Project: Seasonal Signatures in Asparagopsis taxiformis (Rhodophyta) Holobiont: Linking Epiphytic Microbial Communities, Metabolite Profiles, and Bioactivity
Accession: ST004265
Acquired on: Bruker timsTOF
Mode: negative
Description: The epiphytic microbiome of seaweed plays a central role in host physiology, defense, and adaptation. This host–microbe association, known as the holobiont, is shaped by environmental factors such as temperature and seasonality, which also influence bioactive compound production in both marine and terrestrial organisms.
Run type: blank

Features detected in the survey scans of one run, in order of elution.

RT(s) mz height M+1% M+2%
27 119.947 1.7e4 - -
29 126.905 3.0e4 - -
29 246.898 2.3e3 - -
30 249.127 8.9e3 - -
30 118.952 4.0e3 - -
30 352.863 3.3e3 - -
30 286.891 2.6e3 - -
30 458.828 1.9e3 - -
31 420.187 7.6e3 - -
31 440.861 6.1e3 - -
31 186.114 4.9e3 - -
31 120.067 4.3e3 - -
31 239.078 3.7e3 - -
31 506.833 3.6e3 - -
32 334.897 1.0e4 - -
32 400.869 9.7e3 - -
32 294.904 6.9e3 - -
32 312.914 5.0e3 - -
32 350.871 1.9e3 - -
32 416.843 1.8e3 - -
33 140.978 2.2e3 - -
33 500.816 2.2e3 - -
33 270.943 1.8e3 - -
33 264.909 1.7e3 - -
33 204.914 1.6e3 - -
56 204.971 1.6e3 - -
66 350.871 1.7e3 - -
84 255.234 1.6e3 - -
107 117.929 2.1e3 - -
128 142.996 1.8e3 - -
128 174.993 1.7e3 - -
187 142.996 1.6e3 - -
201 204.971 1.6e3 - -
246 142.996 1.6e3 - -
248 156.943 2.3e3 - -
251 308.885 1.9e3 - -
254 306.898 2.9e3 - -
255 264.909 1.6e3 - -
258 235.905 1.8e3 - -
259 264.926 1.8e3 - -
264 420.187 5.2e3 - -
266 116.951 1.6e3 - -
268 222.915 6.4e3 - -
273 255.233 1.6e3 - -
275 288.888 4.0e3 - -
275 361.867 1.8e3 - -
277 364.875 3.0e3 - -
278 291.896 3.0e3 - -
279 414.849 1.8e3 - -
280 344.878 2.7e3 - -
280 246.930 1.6e3 - -
281 235.905 1.6e3 - -
283 450.841 1.6e3 - -
285 500.816 3.0e3 - -
286 262.908 2.0e3 - -
290 417.857 2.2e3 - -
293 397.860 2.2e3 - -
296 242.177 1.9e3 - -
299 311.893 2.4e3 - -
302 328.880 5.4e3 - -
303 347.887 1.8e3 - -
306 144.976 9.0e3 - -
307 367.883 1.8e3 - -
309 299.045 3.5e3 - -
309 327.182 2.5e3 - -
315 407.017 2.7e3 - -
315 472.989 2.0e3 - -
320 239.078 4.0e4 17 9
321 221.067 7.3e3 - -
321 341.045 2.0e3 - -
321 321.081 1.7e3 - -
322 261.060 8.3e3 21 -
322 301.053 4.8e3 - -
322 512.981 2.6e3 - -
322 343.063 2.0e3 - -
329 418.200 1.8e5 25 3
329 440.182 1.2e4 26 -
329 480.174 5.1e3 - -
329 546.146 2.3e3 - -
331 712.383 3.7e3 - -
331 421.123 3.1e3 - -
331 364.052 2.4e3 - -
331 397.161 2.3e3 - -
331 393.102 2.0e3 - -
332 293.176 1.8e5 19 2
332 236.106 5.7e4 16 -
332 221.155 3.4e4 16 -
332 220.147 1.5e4 - -
332 315.158 1.2e4 19 -
332 355.151 6.9e3 - -
332 461.115 4.8e3 - -
332 527.087 3.6e3 - -
332 377.159 3.4e3 - -
332 567.080 2.7e3 - -
332 375.179 2.6e3 - -
332 633.051 2.1e3 - -
333 157.124 1.9e4 10 -
336 309.171 5.1e3 - -
339 291.896 2.8e3 - -
340 144.965 1.7e3 - -
345 397.861 2.4e3 - -
345 204.971 2.3e3 - -
347 470.839 1.7e3 - -
348 311.893 2.5e3 - -
350 562.800 1.8e3 - -
351 161.100 2.1e3 - -
351 606.781 1.8e3 - -
353 465.175 3.3e3 - -
353 416.900 2.3e3 - -
353 628.771 1.8e3 - -
353 381.870 1.8e3 - -
356 400.869 2.0e4 - -
356 166.958 2.5e3 - -
357 194.906 6.7e3 - -
357 355.874 1.8e3 - -
358 144.976 1.0e4 - -
358 364.875 3.3e3 - -
359 100.986 1.0e4 - -
359 344.879 3.0e3 - -
360 450.841 2.1e3 - -
362 417.859 3.1e3 - -
364 171.139 5.6e3 - -
364 434.850 3.6e3 - -
364 376.907 3.0e3 - -
364 447.134 2.4e3 - -
365 308.188 2.4e3 - -
365 245.155 2.2e3 - -
365 425.846 2.1e3 - -
365 375.870 1.7e3 - -
365 523.821 1.6e3 - -
366 122.968 1.1e4 - -
367 209.155 9.4e3 17 -
367 824.725 2.0e3 - -
368 228.932 2.1e4 - -
370 556.802 1.8e3 - -
371 367.883 3.5e3 - -
371 310.936 2.5e3 - -
371 184.968 2.0e3 - -
373 277.182 3.4e3 - -
373 522.807 2.4e3 - -
374 408.856 2.0e3 - -
375 206.155 8.3e3 - -
376 506.833 5.6e3 - -
376 546.826 2.7e3 - -
377 235.122 6.9e4 13 -
377 221.155 4.3e4 14 -
377 292.192 3.6e4 19 -
377 352.214 5.9e3 - -
377 328.169 4.9e3 - -
377 220.147 3.6e3 - -
377 314.174 2.7e3 - -
379 207.139 4.6e3 - -
379 456.835 3.3e3 - -
379 540.816 1.7e3 - -
383 206.950 1.7e4 - -
383 350.871 5.8e3 - -
383 162.960 5.4e3 - -
383 223.029 3.9e3 - -
383 290.177 2.3e3 - -
383 239.060 1.8e3 - -
384 294.904 1.7e4 - -
384 160.950 1.6e3 - -
385 188.940 3.2e4 - -
386 140.978 5.6e3 - -
386 612.798 3.8e3 - -
386 458.829 2.2e3 - -
387 334.897 2.2e4 - -
387 416.843 5.1e3 - -
388 310.878 4.5e3 - -
389 440.861 8.2e3 - -
389 212.076 1.8e3 - -
390 312.915 1.1e4 - -
390 347.887 4.1e3 - -
390 270.943 2.7e3 - -
392 277.185 3.7e4 17 6
392 317.177 2.0e3 - -
394 271.228 2.6e3 - -
395 384.877 2.4e3 - -
398 204.914 4.7e3 - -
399 544.967 6.0e3 - -
399 480.971 2.6e3 - -
399 401.871 2.0e3 - -
401 297.153 1.0e4 16 -
401 244.906 3.9e3 - -
401 246.943 2.3e3 - -
401 381.871 1.6e3 - -
402 265.148 2.0e4 15 -
406 437.157 1.9e3 - -
407 291.201 3.2e4 17 -
407 244.875 2.0e3 - -
408 473.283 2.4e3 - -
410 395.245 4.0e3 - -
413 594.964 7.9e3 - -
416 311.169 3.3e4 18 4
417 351.161 1.6e3 - -
419 309.174 1.1e4 - -
419 556.798 1.6e3 - -
421 305.216 1.8e4 20 -
422 274.181 2.0e4 19 -
424 199.171 8.1e3 - -
427 353.201 6.7e3 - -
428 392.856 2.6e3 - -
430 359.263 2.0e3 - -
431 325.185 4.4e4 20 6
431 397.227 3.3e3 - -
431 471.142 2.0e3 - -
433 235.134 3.4e3 - -
434 293.179 1.5e4 20 -
435 319.232 6.8e3 19 -
436 227.202 1.1e4 - -
442 299.259 2.0e3 - -
443 485.283 3.5e3 - -
444 225.186 5.1e3 - -
445 339.201 5.2e4 22 6
445 379.193 2.5e3 - -
445 485.158 2.4e3 - -
445 591.121 1.7e3 - -
447 435.312 2.1e3 - -
448 653.302 9.6e3 39 -
451 337.206 9.1e3 - -
451 352.864 4.2e3 - -
451 449.328 3.5e3 - -
452 213.186 4.4e3 - -
459 473.283 3.4e4 34 -
459 381.233 5.3e3 - -
462 246.899 4.4e3 - -
462 297.244 2.7e3 - -
462 371.317 2.5e3 - -
463 425.258 3.2e3 - -
465 321.211 9.9e3 - -
469 248.896 1.6e3 - -
470 263.166 4.8e3 - -
470 299.260 1.9e3 - -
472 313.276 5.2e3 - -
473 253.218 1.9e4 18 -
473 239.202 1.1e4 19 -
473 233.155 4.2e3 - -
473 286.891 3.7e3 - -
474 118.952 3.4e3 - -
479 205.160 3.6e4 17 -
480 227.202 1.3e5 16 -
485 241.218 1.5e4 18 -
486 180.926 2.8e3 - -
488 250.146 3.2e3 - -
489 641.176 1.7e3 - -
490 575.205 2.1e3 - -
490 327.292 1.7e3 - -
491 535.212 3.1e3 - -
492 295.265 5.9e3 22 -
492 443.142 2.8e3 40 -
498 205.160 3.0e5 16 1
500 253.218 2.1e5 17 -
503 345.284 1.9e3 - -
506 429.248 8.2e3 33 -
507 156.955 1.8e3 - -
508 469.239 4.7e3 33 -
509 241.218 1.6e5 17 2
512 353.307 4.8e4 23 -
512 447.257 1.7e3 - -
514 343.268 3.9e3 - -
516 433.333 4.1e3 - -
516 367.358 3.4e3 - -
517 134.973 2.8e3 - -
518 307.196 5.2e3 - -
518 527.202 2.2e3 - -
518 403.289 1.7e3 - -
520 341.307 4.6e3 - -
520 672.294 3.6e3 36 -
520 489.269 3.6e3 37 -
520 327.180 3.2e3 - -
520 487.205 2.4e3 - -
520 466.227 2.0e3 - -
521 279.233 4.0e4 22 -
523 305.198 6.2e4 23 -
523 484.306 1.1e4 - -
523 476.276 2.5e3 - -
525 283.265 1.5e4 24 -
525 365.219 2.2e3 - -
527 351.291 3.0e4 25 -
527 640.303 2.2e3 - -
528 267.233 4.9e4 19 -
530 534.302 8.6e3 - -
530 341.270 5.6e3 - -
530 369.281 3.9e3 - -
530 977.641 3.6e3 - -
530 496.282 1.7e3 - -
534 467.231 7.4e3 39 -
534 521.220 3.2e3 - -
534 116.973 2.9e3 - -
534 978.644 2.3e3 - -
536 953.597 1.7e3 - -
538 295.226 7.0e3 - -
538 523.217 2.0e3 - -
538 471.225 1.8e3 - -
539 255.233 1.9e6 17 2
539 329.288 1.6e5 26 -
539 585.528 4.5e4 42 12
539 323.220 5.9e3 - -
539 337.237 5.4e3 - -
539 313.192 4.8e3 - -
539 561.438 4.7e3 - -
539 729.625 4.7e3 57 -
539 663.505 4.3e3 - -
539 411.258 3.5e3 - -
539 525.211 3.1e3 - -
539 355.322 3.0e3 - -
539 917.620 2.2e3 - -
541 154.948 2.5e3 - -
541 425.186 1.8e3 - -
545 165.041 3.2e3 - -
545 411.169 2.2e3 - -
545 332.292 1.9e3 - -
546 313.079 7.0e3 - -
546 239.060 1.8e3 - -
548 621.156 2.6e3 - -
550 281.249 3.2e5 21 -
550 611.544 9.0e3 50 -
552 465.224 5.4e3 - -
552 387.247 1.8e3 - -
552 475.253 1.7e3 - -
554 626.270 2.3e3 - -
558 236.916 5.4e3 - -
558 471.273 1.9e3 - -
559 269.249 2.1e5 20 3
559 599.544 8.4e3 44 -
561 447.237 6.1e3 31 -
563 345.283 1.7e3 - -
565 454.273 1.1e4 - -
567 407.266 1.7e5 29 10
567 443.242 1.0e5 31 45
567 467.287 4.6e4 33 14
567 395.389 5.9e3 30 -
567 456.273 4.0e3 - -
567 469.229 2.1e3 - -
567 328.286 1.6e3 - -
569 307.265 3.2e3 - -
571 453.271 3.7e4 - -
571 455.271 4.5e3 - -
572 720.295 2.7e3 - -
572 238.912 2.1e3 - -
574 672.293 3.5e3 - -
574 659.282 1.6e3 - -
576 442.265 2.4e3 - -
576 242.176 2.1e3 - -
577 297.279 6.2e3 - -
579 311.295 5.1e3 - -
579 563.249 2.2e3 - -
582 157.124 2.3e3 - -
584 295.265 2.1e5 20 -
584 441.263 7.4e3 - -
584 625.560 5.1e3 53 -
586 435.297 2.5e3 - -
586 789.573 1.8e3 - -
588 761.543 2.4e3 - -
588 457.259 1.6e3 - -
590 297.280 3.6e3 - -
590 421.281 2.0e3 - -
593 476.276 1.7e3 - -
595 686.309 5.4e4 30 -
595 813.529 4.8e3 60 42
595 332.291 2.2e3 - -
595 702.330 2.1e3 - -
595 678.278 1.8e3 - -
595 517.281 1.8e3 - -
595 391.021 1.8e3 - -
597 837.574 8.3e3 55 22
597 823.557 4.3e3 59 -
597 832.323 3.5e3 - -
597 818.308 1.8e3 - -
599 283.265 7.0e5 19 2
599 613.560 2.2e4 42 -
599 216.833 3.5e3 - -
599 677.281 1.6e3 - -
599 639.521 1.6e3 - -
601 218.831 2.1e3 - -
602 720.294 5.8e3 - -
602 710.265 2.0e3 - -
606 682.333 5.3e3 32 -
606 309.280 2.7e3 - -
608 668.318 7.6e3 34 -
608 874.516 1.9e3 - -
610 626.272 3.8e3 - -
610 481.302 2.7e3 - -
610 841.480 2.1e3 - -
612 112.986 3.7e4 - -
612 313.079 4.1e3 - -
612 214.835 2.1e3 - -
614 353.343 7.5e3 25 -
616 326.270 9.9e3 28 -
616 915.598 5.3e3 76 -
616 653.536 3.2e3 - -
616 655.423 2.1e3 - -
617 162.983 2.3e4 - -
617 451.293 1.6e4 33 -
617 405.286 1.1e4 30 -
617 522.393 9.6e3 - -
617 534.302 6.2e3 - -
617 465.308 4.8e3 - -
617 736.288 2.4e3 - -
617 341.005 2.2e3 - -
